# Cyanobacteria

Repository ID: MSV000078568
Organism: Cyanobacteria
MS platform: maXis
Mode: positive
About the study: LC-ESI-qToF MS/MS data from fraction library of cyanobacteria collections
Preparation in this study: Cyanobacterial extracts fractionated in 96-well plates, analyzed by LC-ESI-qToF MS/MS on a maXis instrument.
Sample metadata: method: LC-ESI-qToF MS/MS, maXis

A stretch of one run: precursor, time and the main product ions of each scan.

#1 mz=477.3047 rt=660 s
149.021 = 554
161.015 = 532
242.279 = 738
256.300 = 902
270.973 = 706
312.085 = 999
408.970 = 543
432.234 = 565
440.199 = 836
441.780 = 749

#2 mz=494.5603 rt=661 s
226.951 = 108
270.317 = 45
318.011 = 32
320.007 = 41
362.930 = 35
455.312 = 294
456.317 = 144
457.319 = 34
492.550 = 34
494.564 = 999

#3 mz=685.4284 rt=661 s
146.072 = 77
172.113 = 138
226.948 = 207
257.097 = 116
278.221 = 80
354.980 = 77
362.192 = 94
419.247 = 84
683.430 = 999
685.433 = 618

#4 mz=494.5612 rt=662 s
158.965 = 49
226.951 = 89
242.286 = 35
299.996 = 35
301.993 = 35
455.315 = 217
456.319 = 71
491.374 = 40
492.549 = 45
494.565 = 999

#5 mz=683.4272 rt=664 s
226.955 = 79
362.931 = 79
420.900 = 68
439.198 = 90
440.215 = 78
599.312 = 62
612.873 = 66
648.308 = 69
680.569 = 73
683.433 = 999

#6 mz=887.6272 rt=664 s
226.954 = 228
252.115 = 63
265.961 = 174
427.190 = 63
438.502 = 61
455.312 = 999
456.318 = 325
751.490 = 66
884.582 = 92
887.626 = 61

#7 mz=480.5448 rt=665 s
226.949 = 47
266.100 = 123
267.097 = 37
268.096 = 51
278.099 = 50
312.084 = 132
441.297 = 187
442.304 = 45
443.303 = 43
480.551 = 999

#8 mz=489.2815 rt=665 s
106.960 = 94
172.124 = 92
218.933 = 92
221.076 = 94
453.307 = 334
454.317 = 122
455.313 = 136
487.319 = 192
487.372 = 129
489.284 = 999

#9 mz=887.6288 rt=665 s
226.950 = 218
239.173 = 116
362.922 = 140
438.504 = 120
455.313 = 999
456.318 = 480
457.324 = 189
471.380 = 126
816.512 = 138
839.239 = 140

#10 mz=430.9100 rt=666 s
141.167 = 62
149.025 = 84
158.963 = 223
226.951 = 999
227.954 = 101
228.958 = 63
293.171 = 56
311.295 = 84
415.251 = 89
429.321 = 352

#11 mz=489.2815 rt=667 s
146.113 = 276
172.115 = 640
244.085 = 364
292.932 = 375
375.846 = 331
453.312 = 999
454.313 = 801
455.308 = 580
487.328 = 690
487.375 = 718

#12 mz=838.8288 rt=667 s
158.964 = 308
226.952 = 999
265.958 = 122
362.927 = 243
430.915 = 161
498.900 = 150
566.885 = 365
634.881 = 180
702.860 = 389
770.850 = 150

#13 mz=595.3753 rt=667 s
125.095 = 70
158.965 = 135
184.888 = 141
226.954 = 200
362.925 = 95
456.306 = 72
456.842 = 87
525.288 = 251
593.415 = 74
595.379 = 999

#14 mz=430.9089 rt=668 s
127.147 = 63
149.027 = 203
158.965 = 196
184.887 = 89
226.952 = 999
227.954 = 95
428.223 = 87
428.330 = 62
429.172 = 124
429.317 = 182

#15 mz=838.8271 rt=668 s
158.965 = 167
226.953 = 999
227.955 = 167
362.927 = 336
430.914 = 336
498.903 = 317
566.889 = 317
634.873 = 319
702.859 = 234
771.495 = 207

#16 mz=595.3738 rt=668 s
184.889 = 109
226.951 = 174
296.333 = 87
492.545 = 100
509.281 = 94
512.353 = 93
525.287 = 117
526.291 = 111
593.341 = 102
595.379 = 999

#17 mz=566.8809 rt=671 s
122.098 = 163
158.964 = 211
226.951 = 999
294.941 = 228
361.686 = 123
362.926 = 807
430.913 = 313
498.903 = 180
534.359 = 123
565.327 = 150

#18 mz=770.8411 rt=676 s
158.963 = 293
226.951 = 999
362.928 = 240
430.914 = 355
467.106 = 588
498.900 = 227
566.887 = 283
634.874 = 297
702.861 = 186
734.129 = 301

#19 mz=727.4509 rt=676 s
226.952 = 62
252.878 = 86
327.153 = 56
501.301 = 55
592.807 = 65
658.389 = 55
685.442 = 58
724.480 = 63
725.451 = 74
727.461 = 999

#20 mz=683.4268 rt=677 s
150.126 = 206
158.960 = 72
226.948 = 197
311.301 = 95
497.829 = 60
614.346 = 72
661.929 = 56
680.979 = 56
681.457 = 91
683.433 = 999

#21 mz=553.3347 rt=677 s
441.215 = 57
482.268 = 58
497.278 = 999
498.285 = 279
499.280 = 154
550.300 = 63
550.632 = 199
551.357 = 487
551.638 = 83
551.833 = 99

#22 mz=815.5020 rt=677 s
172.114 = 90
185.133 = 88
200.954 = 90
226.952 = 383
229.964 = 104
262.218 = 88
352.911 = 107
439.160 = 98
764.503 = 102
815.511 = 999

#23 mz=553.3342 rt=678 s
226.947 = 73
302.153 = 64
441.218 = 189
442.222 = 63
497.277 = 999
498.281 = 421
499.286 = 167
550.621 = 190
551.353 = 852
551.829 = 63

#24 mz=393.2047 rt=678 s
134.101 = 159
149.021 = 44
158.962 = 146
226.948 = 67
227.962 = 45
288.915 = 44
313.203 = 43
322.301 = 50
362.682 = 49
393.210 = 999

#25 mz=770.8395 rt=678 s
122.098 = 184
158.965 = 280
226.950 = 999
265.965 = 184
360.756 = 130
362.926 = 312
498.902 = 128
566.883 = 271
634.864 = 132
770.847 = 135

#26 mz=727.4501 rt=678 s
226.955 = 795
252.970 = 556
320.293 = 613
320.864 = 999
375.196 = 568
421.224 = 749
668.890 = 556
685.435 = 851
686.487 = 534
721.484 = 579

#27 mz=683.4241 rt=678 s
184.108 = 57
189.088 = 56
191.143 = 59
226.950 = 88
522.607 = 87
613.336 = 99
681.298 = 84
681.443 = 75
681.657 = 62
683.434 = 999

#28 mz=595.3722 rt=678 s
184.884 = 104
226.951 = 142
227.249 = 91
320.862 = 89
333.954 = 89
497.279 = 501
498.289 = 172
525.287 = 155
558.249 = 90
595.380 = 999

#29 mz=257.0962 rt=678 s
120.990 = 70
171.108 = 71
187.060 = 70
219.194 = 60
239.148 = 67
255.118 = 77
255.163 = 79
255.195 = 57
257.099 = 999

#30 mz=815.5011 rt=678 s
158.962 = 165
226.951 = 155
264.172 = 95
270.971 = 148
651.872 = 122
811.565 = 116
811.746 = 95
813.488 = 109
813.532 = 107
815.512 = 999

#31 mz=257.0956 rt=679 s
129.983 = 799
185.128 = 919
187.066 = 779
191.972 = 839
239.153 = 999
240.154 = 899
255.123 = 959

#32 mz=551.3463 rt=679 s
186.087 = 119
226.948 = 127
255.286 = 123
335.262 = 101
465.516 = 107
481.265 = 222
497.279 = 250
508.547 = 157
548.578 = 151
551.354 = 999

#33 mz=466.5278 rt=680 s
129.988 = 308
226.952 = 293
265.960 = 347
463.283 = 738
463.782 = 457
464.303 = 558
464.439 = 304
464.479 = 242
464.520 = 258
466.535 = 999

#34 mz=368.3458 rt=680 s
161.061 = 91
219.135 = 90
282.316 = 719
283.320 = 391
308.330 = 137
312.325 = 93
320.864 = 106
326.342 = 999
327.345 = 233
328.351 = 87

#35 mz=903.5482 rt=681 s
158.961 = 149
226.949 = 999
362.925 = 197
430.913 = 240
469.332 = 267
494.568 = 127
566.886 = 161
634.878 = 235
702.866 = 201
770.896 = 145

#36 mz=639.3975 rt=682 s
226.948 = 97
265.959 = 111
283.264 = 119
291.148 = 88
324.341 = 79
363.938 = 122
376.148 = 89
569.318 = 97
637.379 = 94
639.405 = 999

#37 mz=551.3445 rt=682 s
108.083 = 151
142.939 = 95
270.313 = 87
401.932 = 102
465.248 = 147
481.260 = 361
510.247 = 107
548.667 = 95
549.180 = 89
551.353 = 999

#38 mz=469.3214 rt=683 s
129.990 = 35
204.981 = 35
265.963 = 99
320.003 = 38
329.186 = 39
427.283 = 52
466.538 = 104
467.540 = 47
467.783 = 52
469.328 = 999

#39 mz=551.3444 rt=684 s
108.081 = 750
138.094 = 694
199.088 = 999
204.141 = 777
244.123 = 708
481.259 = 860
482.255 = 708
498.415 = 722
503.300 = 694
524.838 = 930

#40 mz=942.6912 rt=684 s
226.949 = 334
265.963 = 137
362.924 = 110
430.911 = 126
494.564 = 999
495.565 = 360
522.594 = 105
523.602 = 111
809.861 = 90
942.701 = 171

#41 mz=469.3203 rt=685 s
265.961 = 999
289.178 = 512
294.940 = 229
432.236 = 516
466.529 = 247
467.102 = 570
467.249 = 385
467.286 = 298
467.358 = 240
467.530 = 272

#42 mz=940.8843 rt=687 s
158.963 = 150
226.952 = 385
362.925 = 109
430.905 = 136
469.335 = 99
494.564 = 999
495.569 = 396
522.597 = 136
629.480 = 98
809.861 = 110

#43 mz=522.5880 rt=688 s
226.951 = 656
270.318 = 999
271.316 = 455
311.348 = 470
388.845 = 462
455.312 = 529
490.307 = 425
519.557 = 522
520.377 = 514
520.548 = 507

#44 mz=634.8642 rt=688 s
158.965 = 545
226.950 = 823
227.951 = 196
294.936 = 196
362.926 = 738
363.931 = 201
430.915 = 999
498.900 = 269
499.912 = 163
569.316 = 316

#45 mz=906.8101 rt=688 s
226.951 = 999
265.964 = 212
362.927 = 379
430.917 = 185
471.378 = 139
494.567 = 158
634.871 = 272
702.862 = 148
903.559 = 267
904.579 = 221

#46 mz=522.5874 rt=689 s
270.315 = 927
320.144 = 718
320.863 = 575
455.284 = 437
455.314 = 999
456.314 = 418
519.335 = 418
519.393 = 457
520.330 = 771
520.381 = 490

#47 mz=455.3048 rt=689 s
257.307 = 311
320.872 = 340
323.036 = 333
331.115 = 405
335.278 = 297
389.185 = 369
409.349 = 362
413.265 = 500
452.522 = 999
453.520 = 854

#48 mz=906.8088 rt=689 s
226.952 = 999
362.925 = 292
430.917 = 323
455.316 = 189
471.384 = 202
494.563 = 312
566.885 = 195
634.873 = 364
770.856 = 186
903.560 = 370

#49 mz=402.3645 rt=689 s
129.987 = 976
132.081 = 573
150.089 = 707
197.973 = 943
265.964 = 830
283.259 = 595
333.128 = 516
337.135 = 999
359.890 = 573
399.222 = 707

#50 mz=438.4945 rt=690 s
155.974 = 573
157.027 = 653
186.232 = 786
214.250 = 999
258.147 = 640
283.932 = 746
315.174 = 706
402.777 = 759
410.905 = 640
436.211 = 733

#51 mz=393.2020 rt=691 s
149.025 = 589
150.135 = 770
158.963 = 999
226.956 = 927
246.937 = 589
257.077 = 529
276.987 = 686
307.086 = 650
320.338 = 542
391.186 = 517

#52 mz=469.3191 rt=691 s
182.899 = 354
226.950 = 508
265.962 = 999
289.793 = 314
401.935 = 365
427.276 = 354
466.538 = 377
466.790 = 343
467.242 = 400
467.540 = 314

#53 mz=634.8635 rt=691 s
158.964 = 513
197.978 = 114
226.951 = 999
227.956 = 157
294.937 = 262
362.926 = 350
430.912 = 674
454.240 = 101
498.902 = 191
631.435 = 138

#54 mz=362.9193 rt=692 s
129.986 = 54
158.965 = 310
226.951 = 999
227.961 = 66
264.186 = 59
294.937 = 55
305.154 = 70
321.151 = 55
361.151 = 106
361.240 = 92

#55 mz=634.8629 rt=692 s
158.964 = 374
226.950 = 999
231.120 = 80
294.937 = 134
362.926 = 459
430.913 = 422
498.904 = 170
566.888 = 110
569.317 = 133
632.348 = 111

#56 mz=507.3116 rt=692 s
155.065 = 237
226.957 = 270
254.281 = 381
437.238 = 999
441.294 = 418
459.219 = 274
469.331 = 265
476.301 = 260
505.141 = 251
505.544 = 957

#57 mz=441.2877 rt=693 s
142.064 = 86
238.915 = 93
240.084 = 77
243.299 = 83
275.120 = 77
438.243 = 303
438.502 = 999
438.684 = 76
439.238 = 176
439.505 = 851

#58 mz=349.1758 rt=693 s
129.993 = 886
140.102 = 924
143.135 = 905
186.042 = 754
214.965 = 848
333.267 = 659
346.173 = 697
346.306 = 773
347.129 = 829
347.235 = 999

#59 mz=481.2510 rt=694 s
136.006 = 142
242.285 = 160
256.268 = 219
265.981 = 157
441.297 = 999
441.360 = 166
442.299 = 248
450.748 = 163
459.319 = 139
479.252 = 139

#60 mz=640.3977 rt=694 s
122.097 = 467
129.987 = 916
226.950 = 999
287.153 = 477
401.933 = 504
553.324 = 522
569.315 = 907
573.454 = 486
625.417 = 513
638.610 = 504
